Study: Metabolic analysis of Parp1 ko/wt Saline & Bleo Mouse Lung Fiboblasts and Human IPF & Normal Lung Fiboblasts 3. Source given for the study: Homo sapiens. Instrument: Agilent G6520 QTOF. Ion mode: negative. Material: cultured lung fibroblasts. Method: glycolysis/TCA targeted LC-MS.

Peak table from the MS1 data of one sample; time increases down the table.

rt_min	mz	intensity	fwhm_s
9.05	201.124	8.7e2	15
9.05	383.121	8.1e2	16
9.05	357.928	6.6e2	29
9.06	164.070	7.5e2	19
9.08	171.052	8.0e2	12
9.10	256.993	5.9e2	7
9.13	228.160	1.2e3	19
9.13	262.063	1.0e3	15
9.13	909.054	5.9e2	55
9.15	174.991	8.2e2	20
9.15	98.060	7.7e2	12
9.15	267.228	5.9e2	7
9.18	349.000	7.8e2	10
9.18	481.962	6.4e2	16
9.18	235.177	6.3e2	12
9.18	94.980	6.1e2	20
9.20	814.553	7.2e2	33
9.21	305.025	1.3e3	28
9.21	223.017	7.9e2	15
9.21	275.105	6.8e2	6
9.21	999.019	6.4e2	23
9.23	129.088	1.1e3	38
9.25	183.960	7.9e2	13
9.25	757.977	5.9e2	44
9.26	113.018	7.1e2	6
9.26	154.944	6.3e2	8
9.26	273.123	5.6e2	6
9.31	275.101	1.1e3	8
9.31	347.242	7.6e2	21
9.31	181.004	7.2e2	43
9.31	279.231	6.1e2	59
9.33	177.038	1.2e3	10
9.33	499.050	1.1e3	17
9.35	215.035	1.1e3	11
9.36	79.957	8.2e2	21
9.36	271.080	7.7e2	20
9.36	417.070	7.3e2	41
9.36	273.002	5.8e2	9
9.40	284.270	1.1e3	9
9.41	131.083	8.6e2	8
9.41	521.031	5.7e2	17
9.43	187.108	1.3e3	12
9.43	183.964	7.6e2	20
9.46	775.533	6.2e2	31
9.46	307.113	6.1e2	36
9.48	134.894	1.4e3	74
9.48	179.050	7.9e2	5
9.50	293.173	7.3e2	8
9.51	308.031	9.4e2	30
9.51	968.999	6.5e2	29
9.51	994.024	6.2e2	23
9.53	136.891	7.3e2	12
9.55	305.018	1.6e3	10
9.55	387.025	1.0e3	17
9.55	241.119	9.5e2	24
9.55	345.011	7.9e2	9
9.55	183.961	7.6e2	8
9.55	201.040	7.1e2	6
9.55	340.995	7.0e2	18
9.55	380.993	6.1e2	5
9.56	171.100	8.3e2	37
9.56	245.097	7.9e2	8
9.58	205.020	1.0e3	11
9.58	188.093	9.5e2	22
9.58	183.009	8.3e2	10
9.60	176.987	6.7e2	8
9.61	152.004	1.1e3	16
9.61	187.105	9.4e2	20
9.63	284.267	1.6e3	90
9.63	117.055	9.9e2	24
9.63	357.131	7.6e2	22
9.66	118.149	1.0e3	20
9.66	150.936	7.1e2	26
9.66	997.289	5.7e2	7
9.66	214.145	5.6e2	16
9.68	1008.004	9.7e2	80
9.68	762.525	7.9e2	12
9.70	259.090	7.5e2	13
9.71	200.053	8.0e2	22
9.71	157.083	5.8e2	14
9.73	242.174	8.0e2	13
9.73	115.040	6.0e2	28
9.73	357.936	5.8e2	7
9.75	330.118	5.9e2	22
9.76	302.074	1.4e3	26
9.76	259.094	9.0e2	10
9.76	152.000	7.4e2	5
9.76	248.040	6.8e2	31
9.76	154.948	6.4e2	7
9.80	838.552	8.0e2	15
9.80	183.006	6.8e2	15
9.80	177.039	6.0e2	7
9.80	274.050	5.6e2	8
9.81	125.005	9.3e2	4
9.81	204.024	7.9e2	15
9.83	994.022	6.3e2	19
9.85	181.028	7.6e2	15
9.86	305.018	1.4e3	25
9.86	223.020	1.1e3	44
9.86	215.029	1.0e3	31
9.86	999.014	8.0e2	61
9.86	305.242	7.1e2	7
9.86	593.977	6.3e2	32
9.86	357.929	5.9e2	35
9.86	989.010	5.8e2	21
9.88	245.095	9.2e2	16
9.88	144.061	6.3e2	9
9.91	124.996	8.1e2	18
9.91	151.048	7.1e2	10
9.91	365.131	5.9e2	14
9.91	280.974	5.7e2	7
9.93	220.994	1.5e3	38
9.93	217.118	1.2e3	18
9.95	167.042	8.3e2	17
9.95	319.022	7.7e2	9
9.96	357.135	1.2e3	13
9.96	299.001	1.1e3	60
9.96	199.168	7.1e2	50
10.00	269.247	8.0e2	56
10.00	785.975	7.1e2	17
10.00	242.217	5.6e2	7
10.01	253.217	1.3e3	55
10.01	127.153	1.0e3	25
10.01	371.070	1.0e3	28
10.01	129.087	8.8e2	13
10.01	116.072	7.6e2	11
10.01	187.102	7.5e2	25
10.01	1080.009	6.3e2	67
10.03	314.117	9.8e2	18
10.03	347.010	9.6e2	14
10.03	291.127	7.9e2	26
10.03	345.010	6.9e2	18
10.03	332.057	6.8e2	25
10.03	84.045	6.4e2	37
10.03	725.529	6.4e2	26
10.03	331.091	6.2e2	4
10.03	204.023	6.1e2	9
10.05	387.031	1.2e3	34
10.05	365.134	9.3e2	11
10.05	810.520	8.9e2	24
10.05	303.228	7.8e2	12
10.05	113.022	7.6e2	40
10.06	208.069	7.6e2	23
10.08	174.990	8.5e2	55
10.08	215.030	7.6e2	12
10.10	144.065	6.0e2	5
10.11	204.063	6.6e2	19
10.11	603.957	6.6e2	36
10.15	167.041	6.9e2	11
10.15	429.017	5.9e2	11
10.16	176.041	1.3e3	56
10.16	357.129	8.7e2	21
10.16	810.531	8.2e2	19
10.16	131.080	5.8e2	8
10.21	365.132	1.0e3	17
10.21	387.038	7.2e2	8
10.23	305.019	1.1e3	11
10.23	223.018	7.2e2	15
10.23	124.991	7.1e2	9
10.25	285.103	1.2e3	10
10.25	204.022	7.4e2	14
10.25	340.992	6.7e2	21
10.25	242.177	6.7e2	10
10.26	121.032	7.8e2	16
10.26	142.019	6.3e2	35
10.26	267.077	6.0e2	14
10.28	217.117	1.3e3	38
10.28	319.026	1.1e3	50
10.30	171.100	6.9e2	19
10.30	709.938	6.3e2	86
10.30	115.039	6.1e2	17
10.31	281.245	9.5e2	8
10.31	978.978	9.2e2	76
10.33	1034.985	5.8e2	12
10.35	193.051	1.0e3	15
10.35	146.174	6.0e2	14
10.35	181.045	5.8e2	9
10.35	174.085	5.8e2	16
10.38	192.958	5.6e2	18
10.41	180.064	8.1e2	8
10.43	227.102	9.5e2	25
10.43	305.024	9.2e2	7
10.43	252.089	9.0e2	16
10.43	796.012	6.5e2	10
10.45	252.086	1.0e3	21
10.45	253.216	8.0e2	23
10.45	1007.992	7.5e2	5
10.45	347.007	6.2e2	11
10.46	299.003	9.9e2	18
10.46	1080.005	5.8e2	46
10.48	329.093	7.8e2	21
10.50	267.070	7.4e2	12
10.50	171.101	5.8e2	26
10.50	115.036	5.6e2	12
10.53	305.021	1.0e3	12
10.53	327.014	7.3e2	23
10.53	1046.006	7.1e2	23
10.53	267.076	6.9e2	11
10.53	192.065	5.9e2	9
10.56	136.892	6.1e2	8
10.58	264.107	7.8e2	13
10.58	262.059	7.3e2	21
10.58	104.035	6.1e2	13
10.58	118.973	6.0e2	7
10.58	192.958	5.8e2	16
10.58	317.096	5.6e2	7
10.61	325.017	1.5e3	25
10.61	161.994	6.8e2	18
10.61	276.051	6.8e2	21
10.61	364.128	6.6e2	9
10.63	470.252	6.7e2	36
10.63	417.071	6.0e2	9
10.66	345.089	1.1e3	22
10.66	217.114	9.2e2	7
10.66	250.036	8.2e2	15
10.66	210.932	7.4e2	16
10.66	116.069	6.3e2	7
10.66	388.129	5.8e2	12
10.66	187.099	5.7e2	5
10.68	281.247	1.1e3	52
10.68	426.157	6.8e2	13
10.68	373.207	6.4e2	10
10.70	263.053	1.5e3	19
10.70	274.051	1.2e3	26
10.70	223.018	7.8e2	8
10.70	327.019	7.4e2	22
10.70	195.028	7.2e2	7
10.71	217.057	1.4e3	11
10.71	227.202	8.5e2	17
10.71	701.188	7.9e2	31
10.71	1007.991	7.2e2	7
10.71	757.976	5.6e2	34
10.73	978.978	8.2e2	32
10.73	935.967	6.6e2	8
10.73	219.100	6.5e2	10
10.73	426.161	6.4e2	5
10.75	208.935	1.4e3	19
10.75	304.095	8.6e2	13
10.75	693.971	7.3e2	18
10.75	897.014	7.2e2	8
10.75	303.234	6.6e2	15
10.75	999.020	6.4e2	14
10.75	941.001	6.0e2	54
10.75	709.945	5.7e2	10
10.76	1005.970	1.5e3	47
10.76	581.956	1.4e3	28
10.76	364.914	9.5e2	7
10.76	203.101	8.9e2	10
10.76	293.175	7.4e2	14
10.76	132.049	6.9e2	26
10.76	387.025	6.5e2	9
10.76	225.085	6.1e2	5
10.76	458.258	5.9e2	12
10.78	286.934	1.5e3	8
10.78	250.042	7.8e2	7
10.78	258.918	7.3e2	4
10.78	92.927	6.9e2	54
10.78	154.946	5.7e2	19
10.80	304.944	8.6e2	10
10.81	402.960	1.2e3	8
10.81	277.073	9.6e2	13
10.81	415.072	8.9e2	8
10.81	376.963	6.8e2	8
10.81	174.991	6.5e2	12
10.83	192.033	1.5e3	16
10.83	402.965	1.0e3	9
10.83	226.968	9.9e2	10
10.83	323.096	9.5e2	12
10.83	1008.000	9.4e2	42
10.83	308.084	8.8e2	11
10.83	994.030	6.2e2	54
10.83	173.093	5.7e2	13
10.85	115.072	9.7e2	7
10.85	310.081	5.9e2	12
10.86	280.978	1.5e3	11
10.86	193.051	7.6e2	7
10.88	274.045	8.9e2	11
10.90	113.034	1.5e3	21
10.90	130.050	1.3e3	16
10.91	910.027	1.6e3	18
10.91	146.982	1.5e3	16
10.91	212.021	1.3e3	32
10.91	227.198	8.7e2	12
10.91	267.071	6.4e2	5
10.91	884.008	5.8e2	24
10.93	419.085	9.4e2	17
10.95	116.069	7.4e2	10
10.95	269.979	6.4e2	13
10.96	204.087	1.6e3	13
10.96	405.068	1.0e3	17
10.98	203.023	1.3e3	8
10.98	287.986	6.0e2	7
11.00	288.985	1.3e3	12
11.00	203.019	1.3e3	18
11.00	193.054	1.1e3	19
11.00	164.037	6.7e2	18
11.01	399.187	9.8e2	16
11.01	136.891	8.0e2	42
11.03	1063.020	6.1e2	56
11.05	305.024	6.4e2	10
11.05	274.050	6.0e2	15
11.06	160.061	1.4e3	18
11.06	227.202	1.1e3	30
11.06	263.052	7.4e2	18
11.06	252.089	7.0e2	8
11.10	144.030	9.2e2	11
11.10	116.035	6.1e2	22
11.11	126.019	8.2e2	12
11.11	218.996	6.1e2	8
11.13	305.019	6.0e2	6
11.13	1034.993	5.7e2	58
11.15	452.176	8.2e2	16
11.16	321.077	9.1e2	14
11.18	438.159	1.5e3	19
11.18	253.216	8.2e2	62
11.18	445.198	7.4e2	7
11.20	212.023	1.1e3	16
11.21	292.036	5.7e2	8
11.23	176.044	1.0e3	23
11.23	261.060	9.8e2	9
11.23	332.056	8.1e2	11
11.23	278.065	5.8e2	4
11.25	276.059	1.0e3	16
11.25	208.069	7.7e2	40
11.25	496.262	6.6e2	7
11.28	299.001	9.1e2	9
11.28	293.642	7.0e2	8
11.31	187.990	1.2e3	21
11.31	426.162	8.7e2	26
11.31	147.082	6.3e2	8
11.33	279.229	7.9e2	17
11.33	150.017	7.1e2	16
11.33	296.081	6.0e2	20
11.35	144.063	8.9e2	11
11.36	201.968	7.4e2	12
11.36	1080.011	6.6e2	39
11.36	341.110	6.0e2	6
11.38	426.157	9.2e2	23
11.38	210.035	9.0e2	15
11.40	257.077	1.2e3	17
11.40	121.033	9.3e2	61
11.41	192.958	7.1e2	13
11.43	210.040	6.7e2	8
11.45	281.247	1.2e3	50
11.45	581.957	1.2e3	55
11.46	261.060	9.5e2	4
11.48	301.998	7.8e2	15
11.48	152.998	6.5e2	8
11.50	227.200	1.0e3	4
11.51	1007.990	7.2e2	23
11.53	176.049	1.1e3	32
11.53	197.806	7.5e2	40
11.55	274.051	8.4e2	17
11.55	171.099	8.2e2	20
11.55	299.000	6.7e2	13
11.56	174.990	7.0e2	25
11.58	74.024	1.5e3	18
11.58	203.017	9.8e2	19
11.60	115.075	1.1e3	64
11.60	116.068	9.5e2	9
11.60	383.110	5.8e2	20
11.60	412.145	5.7e2	17
11.61	199.169	6.0e2	22
11.63	116.035	1.4e3	16
11.63	232.925	6.7e2	9
11.63	882.016	5.9e2	14
11.66	193.047	1.3e3	7
11.66	203.065	1.0e3	18
11.66	208.067	7.2e2	11
11.70	129.089	1.0e3	17
11.70	127.052	8.6e2	15
11.70	197.805	7.6e2	12
11.70	195.810	5.8e2	51
11.71	208.027	1.1e3	7
11.71	154.947	8.2e2	16
11.71	909.048	6.5e2	13
11.71	136.890	6.4e2	14
11.73	142.021	1.0e3	12
11.73	286.911	6.9e2	24
11.73	788.537	6.0e2	10
11.73	177.037	5.6e2	16
11.73	693.972	5.6e2	56
11.75	232.922	1.4e3	107
11.75	284.267	1.2e3	67
11.75	208.933	1.2e3	29
11.76	203.021	9.8e2	14
11.76	121.030	9.1e2	10
11.78	193.051	8.8e2	5
11.80	130.049	6.6e2	15
11.81	227.200	1.0e3	19
11.81	196.074	7.6e2	14
11.81	269.246	6.5e2	26
11.81	882.022	5.6e2	33
11.81	728.992	5.6e2	12
11.83	285.100	1.2e3	42
11.83	143.106	1.1e3	50
11.83	210.930	6.0e2	25
11.85	121.032	8.4e2	18
11.86	959.986	1.1e3	10
11.86	235.179	7.5e2	24
